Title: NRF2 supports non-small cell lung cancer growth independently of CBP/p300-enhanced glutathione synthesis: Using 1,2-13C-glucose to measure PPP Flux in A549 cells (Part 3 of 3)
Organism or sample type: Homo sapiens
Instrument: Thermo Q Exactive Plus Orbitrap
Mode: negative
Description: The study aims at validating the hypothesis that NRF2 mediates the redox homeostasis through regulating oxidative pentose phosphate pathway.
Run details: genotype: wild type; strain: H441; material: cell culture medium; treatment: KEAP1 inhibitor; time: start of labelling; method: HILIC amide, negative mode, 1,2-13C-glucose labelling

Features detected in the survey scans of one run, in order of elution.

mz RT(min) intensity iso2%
176.843 2.10 6.7e5 -
128.891 2.10 3.8e5 106
96.921 2.10 3.0e5 -
132.885 2.10 1.7e5 -
350.867 2.10 1.4e5 -
212.928 2.10 1.2e5 -
562.874 2.10 7.9e4 -
346.872 2.11 1.0e6 75
144.869 2.11 7.8e5 -
146.866 2.11 7.2e5 -
250.981 2.11 2.5e5 -
198.954 2.11 2.1e5 -
314.905 2.11 1.7e5 -
252.978 2.11 1.2e5 -
268.901 2.11 1.0e5 -
278.975 2.11 9.2e4 -
182.836 2.11 7.3e4 -
148.863 2.11 2.5e5 -
124.990 2.11 1.8e5 -
135.944 2.11 1.5e5 -
78.950 2.11 1.0e5 -
83.024 2.12 4.8e5 -
107.035 2.12 3.7e5 -
109.040 2.12 2.7e5 -
145.051 2.12 2.2e5 -
131.035 2.12 2.0e5 -
92.024 2.12 1.7e5 -
124.050 2.12 1.7e5 -
132.056 2.12 1.6e5 -
120.056 2.12 1.4e5 -
133.051 2.12 1.3e5 -
110.035 2.12 1.3e5 -
130.040 2.12 1.1e5 -
163.062 2.12 1.1e5 -
72.942 2.12 1.0e5 -
164.835 2.12 9.8e4 -
147.067 2.12 9.8e4 -
100.932 2.12 9.8e4 -
171.067 2.12 8.4e4 -
186.078 2.12 7.9e4 -
311.912 2.12 8.3e4 -
136.862 2.13 1.9e5 -
125.899 2.13 1.1e5 -
312.909 2.13 3.3e5 -
332.916 2.13 2.6e5 11
471.943 2.13 2.1e5 -
116.927 2.13 7.1e5 -
258.921 2.13 2.4e5 -
276.978 2.13 2.0e5 -
329.923 2.13 1.5e5 -
276.931 2.13 1.4e5 -
70.945 2.13 1.3e5 -
158.938 2.14 5.5e5 -
108.901 2.14 4.0e5 -
250.945 2.14 1.1e5 -
330.919 2.14 5.9e5 -
252.941 2.14 2.1e5 -
134.864 2.15 3.8e5 -
132.056 2.15 1.5e5 -
145.051 2.15 1.4e5 -
257.939 2.15 4.7e5 -
248.846 2.15 2.4e5 -
259.936 2.15 1.8e5 -
124.050 2.15 1.6e5 -
130.040 2.15 1.1e5 -
60.019 2.16 1.0e5 -
159.938 2.16 9.3e4 -
123.901 2.16 3.1e5 -
110.898 2.16 3.0e5 -
125.899 2.16 1.3e5 -
61.019 2.16 7.1e4 -
272.883 2.17 1.8e5 -
336.899 2.17 1.1e5 -
176.961 2.17 9.0e4 -
132.867 2.18 6.8e5 -
137.891 2.18 4.4e5 -
103.972 2.18 3.1e5 -
160.935 2.18 2.4e5 -
132.953 2.18 2.0e5 -
174.963 2.18 2.0e5 -
175.000 2.18 1.6e5 -
321.023 2.18 1.2e5 -
152.883 2.18 1.2e5 -
342.078 2.18 1.2e5 -
238.913 2.18 1.1e5 -
134.944 2.18 9.8e4 -
254.938 2.18 8.9e4 -
134.899 2.18 8.2e4 -
155.910 2.18 7.1e5 63
169.833 2.18 6.4e5 -
130.991 2.18 5.5e5 -
124.051 2.18 1.3e5 -
164.839 2.18 1.3e5 -
300.067 2.18 1.2e5 -
159.905 2.18 1.1e5 -
166.835 2.18 7.8e4 -
277.096 2.18 7.4e4 -
209.949 2.19 8.8e5 15
173.003 2.19 4.0e5 -
310.036 2.19 3.3e5 -
